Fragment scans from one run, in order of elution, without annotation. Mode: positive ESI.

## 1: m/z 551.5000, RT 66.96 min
533.713 : 54
495.391 : 174
314.327 : 192
313.344 : 155
297.336 : 28
295.270 : 39
267.295 : 18
240.285 : 51
239.252 : 999
238.264 : 99
237.202 : 100
221.212 : 84
220.226 : 28
219.170 : 42
211.228 : 28
165.193 : 45
151.080 : 59
139.090 : 18
137.013 : 116
135.042 : 27
125.085 : 39
123.027 : 103

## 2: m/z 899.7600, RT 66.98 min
881.906 : 371
881.146 : 26
799.763 : 53
643.646 : 276
642.654 : 164
641.640 : 62
633.610 : 49
626.640 : 34
618.600 : 33
617.626 : 135
616.606 : 129
615.627 : 999
614.817 : 49
605.679 : 47
600.592 : 26
599.620 : 26
598.592 : 34
597.622 : 56
587.711 : 46
559.595 : 138
541.586 : 59
523.589 : 24

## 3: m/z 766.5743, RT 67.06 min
749.790 : 32
748.822 : 45
723.684 : 14
707.699 : 94
707.008 : 19
641.875 : 14
626.421 : 11
625.678 : 539
580.702 : 30
579.664 : 38
578.681 : 49
577.737 : 41
576.729 : 19
526.478 : 112
493.557 : 26
492.556 : 27
490.552 : 16
480.474 : 37
467.559 : 29
466.494 : 19
184.825 : 24
184.044 : 999

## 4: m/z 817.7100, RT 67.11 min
800.851 : 57
799.874 : 242
799.054 : 24
758.752 : 18
645.640 : 39
605.752 : 12
561.530 : 46
534.650 : 10
533.603 : 11
532.580 : 13
520.489 : 10
489.430 : 28
351.329 : 13
185.993 : 62
185.010 : 211
184.025 : 999

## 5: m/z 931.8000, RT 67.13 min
914.971 : 446
913.999 : 999
913.122 : 345
896.955 : 405
896.073 : 195
871.763 : 203
857.803 : 486
843.952 : 338
800.827 : 406
675.645 : 185
647.715 : 532
634.677 : 249
632.698 : 353
631.667 : 251
606.661 : 236
605.780 : 511
603.733 : 276
602.738 : 196
578.746 : 796
577.707 : 486
576.684 : 210
575.627 : 179

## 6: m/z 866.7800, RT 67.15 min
849.880 : 160
849.010 : 56
831.869 : 41
621.671 : 146
620.679 : 94
619.679 : 21
595.686 : 137
594.664 : 142
593.664 : 999
592.675 : 780
591.656 : 212
579.677 : 151
578.685 : 96
577.633 : 98
567.644 : 202
566.626 : 213
565.653 : 84
553.748 : 14
551.628 : 151
550.656 : 130
549.591 : 67
545.621 : 15

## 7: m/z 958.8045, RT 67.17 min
941.918 : 73
940.918 : 897
939.995 : 144
923.851 : 830
909.954 : 68
907.935 : 567
905.932 : 593
667.646 : 551
651.717 : 137
649.679 : 115
641.632 : 382
639.629 : 301
625.661 : 90
623.638 : 151
605.689 : 999
603.551 : 112
580.686 : 78
579.631 : 296
578.741 : 93
577.622 : 927
465.529 : 174
341.331 : 77

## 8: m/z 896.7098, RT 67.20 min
879.786 : 682
642.665 : 173
641.675 : 400
640.726 : 416
639.664 : 700
625.690 : 308
615.642 : 763
614.650 : 482
613.643 : 999
611.665 : 77
605.773 : 147
593.529 : 90
591.695 : 135
579.741 : 130
578.721 : 129
577.709 : 223
565.696 : 234
551.658 : 84
545.729 : 74
321.287 : 260
319.298 : 183
293.235 : 155

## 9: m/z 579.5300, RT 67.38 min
561.633 : 63
504.725 : 182
323.401 : 62
322.318 : 239
321.290 : 135
314.334 : 106
313.352 : 109
267.257 : 289
266.263 : 930
265.257 : 999
248.257 : 188
247.230 : 186
240.238 : 420
239.246 : 685
221.222 : 86
165.199 : 104
151.073 : 119
149.076 : 84
137.070 : 145
136.125 : 59
135.051 : 135
123.114 : 101

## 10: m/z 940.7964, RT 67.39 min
923.948 : 999
922.974 : 465
922.096 : 116
905.960 : 265
880.826 : 212
879.890 : 73
800.854 : 77
771.807 : 74
667.714 : 191
653.734 : 255
647.691 : 75
643.667 : 88
642.564 : 111
641.678 : 474
639.664 : 120
627.699 : 71
625.699 : 159
621.663 : 139
619.691 : 455
595.638 : 367
593.680 : 159
591.693 : 335

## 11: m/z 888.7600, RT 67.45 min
871.896 : 999
871.196 : 219
869.884 : 46
853.857 : 559
623.706 : 117
617.652 : 92
615.638 : 975
606.693 : 30
605.690 : 80
604.640 : 61
603.667 : 102
601.611 : 112
597.607 : 65
591.639 : 217
589.577 : 380
587.583 : 35
577.628 : 697
575.631 : 294
573.618 : 50
551.634 : 63
549.599 : 58
543.561 : 146

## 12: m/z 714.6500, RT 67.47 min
673.379 : 31
633.690 : 32
553.510 : 718
552.506 : 405
551.509 : 62
484.762 : 28
469.414 : 46
468.412 : 61
441.384 : 965
440.382 : 999
439.378 : 315
398.707 : 30
382.914 : 29
240.238 : 91
239.237 : 77
197.081 : 82
184.073 : 117
127.112 : 103
126.968 : 33
123.117 : 34
109.101 : 61
95.085 : 45

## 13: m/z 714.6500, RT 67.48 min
581.727 : 48
580.722 : 16
553.664 : 914
552.696 : 566
551.695 : 115
525.645 : 71
524.636 : 47
523.737 : 12
469.563 : 44
468.553 : 50
467.563 : 16
441.517 : 816
440.532 : 999
439.529 : 397
412.501 : 34

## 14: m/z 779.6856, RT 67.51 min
655.619 : 999
654.619 : 95
629.126 : 31
599.033 : 33
552.506 : 121
471.735 : 33
392.292 : 56
388.292 : 50
387.289 : 66
366.329 : 30
365.354 : 32
288.963 : 32
272.101 : 30
234.845 : 31
209.228 : 36
194.059 : 30
184.074 : 70
162.058 : 28
151.112 : 158
146.981 : 157
107.084 : 39
95.085 : 51

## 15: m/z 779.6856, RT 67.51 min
762.793 : 126
761.571 : 147
744.837 : 149
721.679 : 39
720.843 : 28
656.591 : 47
655.764 : 903
654.742 : 999
638.737 : 63
580.669 : 40
579.832 : 18
578.725 : 22
577.724 : 37
552.643 : 363
551.698 : 84
506.531 : 82
505.540 : 70
393.362 : 103
392.465 : 117
390.451 : 24
388.404 : 38
387.462 : 39

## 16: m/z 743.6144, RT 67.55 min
743.616 : 999
600.505 : 29
599.501 : 104
578.523 : 39
577.519 : 163
571.471 : 16
549.488 : 24
488.379 : 28
487.376 : 151
467.409 : 18
466.397 : 42
465.394 : 196
461.361 : 85
440.382 : 22
439.379 : 138
265.253 : 25
239.237 : 18
185.077 : 28
184.073 : 510
127.112 : 31
109.101 : 24
95.085 : 23

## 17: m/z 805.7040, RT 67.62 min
665.008 : 28
622.489 : 168
600.512 : 47
578.522 : 642
577.517 : 195
532.406 : 32
506.388 : 30
313.272 : 42
266.256 : 29
265.252 : 58
186.078 : 48
185.077 : 148
184.073 : 921
152.115 : 295
151.112 : 999
146.982 : 123
123.116 : 33
121.100 : 28
109.101 : 45
95.085 : 90
95.048 : 32
93.069 : 29

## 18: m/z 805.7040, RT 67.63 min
788.787 : 510
787.808 : 161
786.924 : 49
770.815 : 54
746.605 : 127
745.562 : 136
664.651 : 22
622.648 : 31
621.632 : 28
606.636 : 37
579.613 : 30
578.632 : 999
577.648 : 466
551.700 : 36
549.600 : 39
533.513 : 20
532.509 : 241
531.498 : 170
523.683 : 24
506.488 : 123
505.478 : 80
184.011 : 55

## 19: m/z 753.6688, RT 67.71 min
736.797 : 44
735.687 : 276
694.685 : 120
629.703 : 21
612.695 : 52
550.628 : 172
549.720 : 71
536.688 : 16
522.636 : 17
481.505 : 45
480.506 : 116
479.522 : 73
453.477 : 24
393.369 : 774
392.380 : 999
391.422 : 30
390.437 : 37
365.421 : 49
364.381 : 52
362.332 : 215
361.348 : 215
269.217 : 20

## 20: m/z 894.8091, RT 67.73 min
621.535 : 239
620.533 : 166
613.482 : 280
595.520 : 178
594.517 : 119
593.503 : 98
579.523 : 286
579.082 : 79
578.520 : 306
577.512 : 87
397.924 : 98
348.285 : 82
292.839 : 77
276.085 : 67
263.129 : 76
246.934 : 78
184.073 : 999
170.899 : 74
155.843 : 66
152.116 : 75
130.978 : 70
95.085 : 96

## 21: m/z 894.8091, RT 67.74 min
877.855 : 330
877.116 : 171
859.849 : 430
622.731 : 62
621.631 : 999
620.659 : 740
619.829 : 215
613.620 : 196
606.690 : 86
605.715 : 69
603.652 : 205
595.717 : 227
594.641 : 309
593.629 : 280
592.690 : 191
591.593 : 72
581.814 : 103
580.728 : 71
579.654 : 485
578.660 : 424
577.613 : 575
551.615 : 58

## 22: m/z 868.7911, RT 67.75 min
851.841 : 999
833.874 : 79
625.680 : 47
624.692 : 34
613.643 : 43
599.688 : 38
597.633 : 182
596.648 : 149
595.712 : 143
594.666 : 107
593.714 : 43
575.655 : 162
574.661 : 134
573.622 : 133
572.602 : 61
571.613 : 114
570.631 : 54
553.646 : 49
552.676 : 54
521.623 : 64
520.632 : 57
184.033 : 49

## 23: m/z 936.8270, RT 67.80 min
918.927 : 98
902.932 : 112
901.958 : 630
885.977 : 960
883.995 : 403
867.959 : 153
773.942 : 128
759.890 : 259
745.872 : 143
743.799 : 66
741.852 : 72
729.818 : 71
727.853 : 58
619.668 : 228
617.659 : 999
605.693 : 748
603.791 : 131
601.657 : 762
495.564 : 118
489.495 : 70
481.554 : 80
461.421 : 87

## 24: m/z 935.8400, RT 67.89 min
918.876 : 473
917.970 : 698
900.904 : 653
884.956 : 765
882.943 : 422
875.771 : 586
654.602 : 200
653.697 : 479
651.781 : 820
623.679 : 235
620.785 : 195
618.730 : 332
606.736 : 251
605.666 : 236
604.720 : 999
603.758 : 633
602.729 : 315
580.695 : 423
579.652 : 241
578.709 : 231
577.713 : 232
576.748 : 330

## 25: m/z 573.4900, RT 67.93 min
555.574 : 170
517.562 : 533
499.521 : 501
481.499 : 159
339.321 : 91
337.276 : 331
335.294 : 93
319.276 : 999
317.312 : 131
311.275 : 427
293.334 : 97
263.214 : 678
245.201 : 278
237.164 : 597
219.161 : 155
177.142 : 104
175.064 : 121
163.076 : 174
161.021 : 131
149.075 : 160
147.039 : 114
134.967 : 177

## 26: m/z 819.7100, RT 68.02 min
802.872 : 999
802.087 : 102
784.861 : 135
604.701 : 84
603.724 : 81
602.689 : 93
601.653 : 59
576.638 : 197
575.623 : 205
574.641 : 155
573.634 : 76
550.638 : 54
549.611 : 70
548.629 : 300
547.590 : 344
546.628 : 164
523.609 : 58
522.604 : 206
521.600 : 255
520.594 : 200
519.577 : 108
184.021 : 93

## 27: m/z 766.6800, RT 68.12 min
749.789 : 113
748.751 : 40
707.653 : 64
625.612 : 268
579.648 : 999
578.669 : 754
577.669 : 213
553.627 : 34
552.684 : 39
551.619 : 45
526.441 : 63
525.597 : 91
524.574 : 92
523.589 : 42
495.568 : 40
493.514 : 312
492.515 : 341
491.519 : 111
467.516 : 140
466.490 : 166
465.491 : 79
184.015 : 523

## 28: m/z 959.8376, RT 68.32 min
942.991 : 340
942.078 : 339
941.291 : 188
925.103 : 169
924.159 : 93
910.978 : 159
909.002 : 165
900.802 : 116
899.832 : 130
883.084 : 151
705.547 : 113
704.667 : 136
681.530 : 120
631.626 : 124
629.632 : 88
606.710 : 999
605.740 : 696
581.772 : 88
580.755 : 117
578.671 : 248
577.778 : 234
437.281 : 110

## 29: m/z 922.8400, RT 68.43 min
905.917 : 334
669.622 : 139
649.698 : 327
648.704 : 275
645.619 : 208
643.565 : 462
641.662 : 435
639.619 : 289
623.686 : 457
622.693 : 427
621.660 : 999
620.686 : 653
619.649 : 456
607.681 : 593
606.710 : 616
605.705 : 242
600.658 : 90
595.625 : 135
579.669 : 267
578.666 : 236
577.641 : 152
321.220 : 110

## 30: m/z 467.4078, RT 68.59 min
459.125 : 11
449.549 : 23
313.309 : 11
257.290 : 17
239.194 : 866
221.226 : 126
213.228 : 25
211.189 : 95
183.181 : 95
173.188 : 11
165.108 : 43
155.081 : 999
151.091 : 56
139.129 : 31
137.082 : 205
125.100 : 46
123.027 : 140
121.103 : 15
111.087 : 52
109.064 : 154
97.014 : 33
81.090 : 30

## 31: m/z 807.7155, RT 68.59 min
624.568 : 11
523.452 : 11
505.436 : 10
497.438 : 12
495.423 : 10
313.271 : 14
311.259 : 16
287.237 : 24
261.223 : 10
259.206 : 17
185.077 : 110
184.073 : 999
125.000 : 48
95.085 : 10

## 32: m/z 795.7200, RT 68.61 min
778.861 : 155
777.849 : 280
605.690 : 28
578.662 : 23
577.644 : 46
576.633 : 35
552.626 : 97
551.624 : 244
550.625 : 317
549.638 : 450
548.627 : 264
547.625 : 66
524.593 : 341
523.601 : 999
522.626 : 824
521.629 : 466
520.623 : 195
519.623 : 50
496.584 : 54
495.590 : 119
494.579 : 117
184.024 : 139

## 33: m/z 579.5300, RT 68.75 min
561.651 : 138
322.362 : 165
321.294 : 126
314.328 : 109
313.364 : 111
267.260 : 619
266.262 : 862
265.255 : 819
249.259 : 130
247.241 : 172
240.187 : 265
239.215 : 999
238.197 : 64
221.209 : 118
165.124 : 93
151.094 : 164
150.075 : 62
149.101 : 64
137.047 : 143
136.040 : 66
135.053 : 104
123.091 : 159

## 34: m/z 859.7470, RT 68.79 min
842.926 : 999
842.003 : 210
824.937 : 107
718.871 : 85
603.712 : 271
602.741 : 339
601.715 : 120
588.653 : 100
587.670 : 115
577.685 : 198
576.703 : 100
575.658 : 77
574.554 : 117
573.627 : 102
564.690 : 102
563.562 : 135
562.689 : 131
561.688 : 138
560.651 : 81
559.705 : 65
549.631 : 104
531.605 : 116

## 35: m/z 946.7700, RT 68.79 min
929.915 : 415
928.887 : 449
911.898 : 31
910.956 : 36
650.751 : 33
649.650 : 123
648.662 : 215
647.646 : 96
646.681 : 29
625.646 : 53
624.668 : 112
623.659 : 61
602.627 : 58
601.633 : 470
600.660 : 999
599.675 : 521
598.673 : 62
597.667 : 26
338.386 : 25
337.316 : 35
312.270 : 31
311.270 : 41

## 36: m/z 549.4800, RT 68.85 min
474.534 : 277
320.290 : 258
319.278 : 188
312.267 : 208
311.313 : 142
294.245 : 138
293.254 : 146
266.217 : 148
265.234 : 257
264.223 : 214
263.214 : 178
239.188 : 193
238.197 : 740
237.215 : 999
220.169 : 174
219.177 : 280
211.208 : 183
163.061 : 127
149.057 : 191
135.026 : 254
123.048 : 148
121.001 : 164

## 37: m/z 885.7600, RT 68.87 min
868.934 : 999
867.981 : 847
867.031 : 200
850.076 : 75
629.572 : 159
628.831 : 70
603.646 : 160
602.686 : 143
601.687 : 178
600.655 : 201
599.663 : 99
598.665 : 69
589.646 : 114
588.660 : 158
587.753 : 135
586.663 : 113
578.684 : 85
577.682 : 116
575.735 : 135
574.700 : 72
557.619 : 141
549.676 : 72

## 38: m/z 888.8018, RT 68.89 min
871.915 : 527
871.053 : 118
854.006 : 55
828.846 : 33
631.832 : 34
618.755 : 52
617.662 : 42
615.544 : 78
606.705 : 122
605.749 : 65
604.667 : 132
603.658 : 488
601.667 : 76
592.663 : 59
591.723 : 41
589.643 : 58
578.686 : 57
577.682 : 999
577.019 : 43
575.676 : 558
573.621 : 34
277.215 : 32

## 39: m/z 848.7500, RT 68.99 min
831.931 : 999
830.977 : 70
813.944 : 125
621.721 : 52
604.832 : 48
603.754 : 97
602.758 : 95
601.757 : 45
595.614 : 289
592.770 : 33
578.827 : 41
577.667 : 402
576.675 : 629
575.680 : 430
574.640 : 190
573.691 : 66
569.631 : 188
551.623 : 197
550.640 : 383
549.637 : 301
548.650 : 202
547.703 : 82

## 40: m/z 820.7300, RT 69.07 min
803.848 : 999
785.847 : 321
605.718 : 108
579.669 : 141
578.685 : 89
577.654 : 265
576.683 : 169
575.668 : 498
574.661 : 322
551.660 : 214
550.668 : 173
549.651 : 350
548.639 : 252
547.610 : 630
546.613 : 451
545.606 : 155
525.630 : 295
524.619 : 295
523.608 : 331
522.633 : 247
521.606 : 148
520.603 : 101

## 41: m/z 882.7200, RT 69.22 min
865.850 : 885
847.891 : 77
637.760 : 40
625.735 : 31
623.679 : 87
611.657 : 195
609.633 : 106
601.678 : 47
597.617 : 105
589.674 : 28
587.628 : 28
585.580 : 35
583.673 : 45
575.690 : 32
573.623 : 40
561.614 : 999
549.611 : 385
535.595 : 60
311.348 : 26
299.330 : 35
287.302 : 44
269.262 : 26

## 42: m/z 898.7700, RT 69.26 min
881.969 : 999
880.973 : 240
863.989 : 57
862.948 : 11
627.758 : 36
626.705 : 47
625.695 : 20
603.789 : 35
602.694 : 40
601.704 : 265
600.687 : 264
599.697 : 129
598.690 : 58
597.624 : 17
575.696 : 24
574.690 : 16
573.763 : 11
553.682 : 24
552.691 : 64
551.661 : 65
550.682 : 28
549.695 : 12

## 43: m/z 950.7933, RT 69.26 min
934.113 : 297
933.052 : 145
890.826 : 59
695.600 : 135
694.721 : 643
693.676 : 894
677.775 : 115
671.725 : 94
651.745 : 101
650.834 : 69
649.762 : 74
647.660 : 162
646.645 : 550
645.730 : 999
628.870 : 73
627.722 : 76
625.785 : 66
623.710 : 144
622.677 : 530
621.679 : 907
600.805 : 72
578.728 : 65

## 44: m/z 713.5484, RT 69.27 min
695.657 : 243
681.613 : 259
657.655 : 64
643.628 : 45
631.588 : 128
617.644 : 86
603.517 : 78
589.554 : 42
577.557 : 68
535.458 : 73
529.471 : 93
517.605 : 166
515.558 : 49
509.432 : 59
507.448 : 57
503.548 : 135
461.449 : 107
449.483 : 47
237.030 : 117
210.985 : 44
203.150 : 56
197.025 : 999

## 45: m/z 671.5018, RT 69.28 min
653.660 : 234
643.715 : 71
640.719 : 46
639.611 : 314
601.602 : 44
589.572 : 74
575.565 : 73
561.566 : 76
547.550 : 44
507.482 : 45
487.557 : 130
475.574 : 138
461.527 : 92
385.356 : 219
351.412 : 44
325.390 : 44
297.271 : 43
283.265 : 46
269.318 : 60
237.138 : 106
215.221 : 41
197.069 : 999

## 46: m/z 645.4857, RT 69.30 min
627.662 : 263
613.598 : 231
575.600 : 36
563.615 : 95
549.521 : 83
535.528 : 63
521.448 : 70
509.493 : 55
495.456 : 38
481.423 : 41
467.528 : 46
461.559 : 83
449.494 : 109
441.470 : 46
435.488 : 114
393.460 : 51
339.379 : 32
271.273 : 43
237.141 : 67
231.198 : 36
203.226 : 35
197.072 : 999

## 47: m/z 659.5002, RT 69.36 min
642.518 : 56
641.601 : 412
628.683 : 94
627.594 : 268
609.635 : 55
577.543 : 88
563.474 : 107
549.551 : 92
535.480 : 78
509.473 : 100
481.404 : 57
475.563 : 59
463.479 : 112
449.501 : 97
441.341 : 44
407.410 : 79
339.370 : 44
237.089 : 75
217.216 : 44
211.085 : 45
197.032 : 999
150.994 : 46

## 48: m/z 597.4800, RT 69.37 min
579.587 : 275
541.583 : 399
523.553 : 441
505.564 : 252
343.313 : 83
339.322 : 92
337.321 : 999
335.339 : 139
319.314 : 416
317.289 : 879
315.288 : 89
311.299 : 121
299.244 : 124
263.227 : 240
261.230 : 284
245.213 : 99
243.207 : 217
175.110 : 102
173.102 : 120
161.100 : 113
159.072 : 126
145.000 : 84

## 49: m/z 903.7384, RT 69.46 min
885.917 : 410
665.661 : 39
649.667 : 70
648.660 : 55
647.689 : 715
629.758 : 39
624.679 : 64
623.683 : 267
622.681 : 79
621.697 : 134
620.683 : 73
619.666 : 47
591.661 : 61
577.684 : 180
575.668 : 999
573.647 : 176
555.625 : 55
367.352 : 48
313.352 : 128
311.315 : 291
309.307 : 72
293.280 : 104

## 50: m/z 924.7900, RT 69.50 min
907.873 : 999
906.880 : 370
889.944 : 74
669.626 : 38
653.674 : 66
652.677 : 55
651.644 : 38
627.621 : 140
626.638 : 185
625.653 : 112
624.606 : 63
602.659 : 38
601.634 : 84
600.587 : 104
599.592 : 49
597.577 : 52
579.610 : 88
578.580 : 174
577.610 : 216
576.620 : 122
575.613 : 74
574.583 : 42

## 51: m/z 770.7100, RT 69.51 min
752.758 : 35
711.847 : 25
629.696 : 301
628.796 : 26
581.736 : 88
580.710 : 47
579.717 : 13
553.702 : 227
552.639 : 118
551.670 : 30
525.599 : 999
524.591 : 837
523.565 : 235
502.549 : 37
498.295 : 13
497.550 : 902
496.554 : 828
495.539 : 326
469.574 : 36
468.508 : 41
185.001 : 13
184.023 : 297

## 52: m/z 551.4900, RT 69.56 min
476.551 : 245
314.299 : 162
313.316 : 137
294.251 : 159
293.233 : 121
266.231 : 389
265.249 : 302
240.203 : 536
239.198 : 861
238.195 : 893
237.205 : 999
221.188 : 113
220.171 : 227
219.192 : 253
212.153 : 120
211.162 : 184
149.071 : 136
137.045 : 187
136.025 : 118
135.034 : 257
123.049 : 229
121.026 : 164

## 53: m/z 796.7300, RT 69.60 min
779.878 : 156
778.835 : 46
607.780 : 25
606.712 : 17
579.718 : 120
578.710 : 90
577.696 : 25
553.663 : 93
552.662 : 112
551.656 : 694
550.679 : 578
549.670 : 177
525.624 : 523
524.625 : 544
523.632 : 999
522.622 : 909
521.642 : 311
495.595 : 68
184.145 : 27

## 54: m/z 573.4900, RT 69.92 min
555.610 : 158
517.688 : 531
499.597 : 559
481.652 : 241
339.368 : 141
337.353 : 474
319.350 : 999
317.345 : 503
313.360 : 204
311.353 : 490
263.283 : 733
261.263 : 186
245.270 : 307
237.255 : 686
219.253 : 159
175.146 : 148
163.131 : 157
161.109 : 132
149.114 : 209
147.081 : 126
135.076 : 215
121.053 : 136

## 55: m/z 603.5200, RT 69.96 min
584.667 : 151
547.623 : 149
546.646 : 467
529.637 : 211
528.631 : 535
510.681 : 231
340.385 : 205
339.393 : 244
322.351 : 148
321.339 : 318
320.338 : 628
319.352 : 540
266.268 : 481
265.283 : 999
264.275 : 394
263.283 : 486
247.252 : 258
246.283 : 158
245.258 : 183
163.115 : 127
149.074 : 199
135.059 : 184

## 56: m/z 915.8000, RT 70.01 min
899.082 : 619
898.058 : 935
897.070 : 270
855.882 : 999
784.792 : 240
673.676 : 273
659.678 : 749
647.759 : 307
635.625 : 244
633.614 : 331
611.638 : 374
603.685 : 150
602.759 : 189
601.563 : 186
599.663 : 404
593.795 : 259
585.662 : 306
577.761 : 266
576.681 : 153
575.663 : 247
563.835 : 159
558.635 : 148

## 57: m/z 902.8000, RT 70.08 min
885.925 : 924
884.972 : 91
868.027 : 88
646.621 : 680
645.627 : 999
629.737 : 47
628.733 : 53
624.629 : 56
623.644 : 100
621.603 : 62
606.699 : 58
605.662 : 136
604.643 : 206
603.668 : 242
602.647 : 268
601.634 : 161
600.595 : 70
574.677 : 278
573.580 : 494
551.672 : 78
352.292 : 58
351.274 : 169

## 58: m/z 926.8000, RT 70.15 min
909.912 : 616
909.026 : 999
892.002 : 44
890.980 : 75
654.781 : 40
652.746 : 63
651.745 : 53
629.730 : 63
628.762 : 161
627.742 : 160
626.749 : 269
625.793 : 131
603.747 : 68
602.761 : 175
601.761 : 94
599.760 : 43
581.728 : 47
580.743 : 289
579.765 : 402
578.799 : 242
577.802 : 91
576.811 : 63

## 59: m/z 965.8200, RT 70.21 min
949.051 : 555
948.067 : 999
947.086 : 167
906.059 : 383
905.352 : 156
709.764 : 99
708.579 : 147
683.733 : 103
666.840 : 166
641.639 : 120
617.754 : 115
615.597 : 100
603.650 : 137
601.663 : 359
589.761 : 423
587.677 : 699
577.805 : 453
577.197 : 208
575.727 : 520
573.673 : 107
563.748 : 512
561.804 : 329

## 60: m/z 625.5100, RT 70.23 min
607.600 : 354
569.581 : 601
551.572 : 732
533.587 : 433
371.328 : 784
345.308 : 999
343.295 : 524
339.296 : 734
337.291 : 731
319.273 : 350
315.252 : 394
314.284 : 446
313.290 : 657
311.266 : 760
297.238 : 434
289.228 : 270
287.223 : 256
271.248 : 322
269.220 : 278
201.097 : 238
173.051 : 232
145.027 : 260

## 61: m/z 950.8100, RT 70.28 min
933.915 : 627
932.950 : 325
915.918 : 46
679.667 : 25
653.643 : 92
652.656 : 37
651.649 : 175
650.656 : 127
649.649 : 72
648.631 : 62
629.634 : 27
628.668 : 43
627.664 : 44
625.652 : 27
605.643 : 349
604.669 : 999
603.720 : 516
602.685 : 61
601.674 : 128
575.627 : 25
312.287 : 26
311.316 : 38

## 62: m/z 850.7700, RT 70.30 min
834.906 : 12
833.911 : 165
832.918 : 170
605.690 : 80
604.714 : 158
603.729 : 52
580.588 : 18
579.588 : 377
578.644 : 795
577.726 : 719
576.836 : 827
575.901 : 327
552.601 : 22
551.627 : 439
550.739 : 999
549.842 : 443

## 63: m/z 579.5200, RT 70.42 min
504.598 : 208
322.328 : 174
321.326 : 130
314.337 : 138
313.308 : 125
267.247 : 120
266.258 : 999
265.282 : 980
248.242 : 240
247.227 : 216
240.225 : 394
239.215 : 500
238.263 : 51
221.209 : 55
165.106 : 94
151.103 : 87
150.086 : 52
149.076 : 93
137.066 : 99
136.060 : 66
135.073 : 138
123.053 : 63

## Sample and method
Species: Papio anubis
Instrument: LTQ Orbitrap Velos (Thermo Scientific)
Material: fetal cardiac tissue
Study: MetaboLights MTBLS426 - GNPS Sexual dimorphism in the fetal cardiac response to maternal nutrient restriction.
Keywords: Papio anubis
Accession: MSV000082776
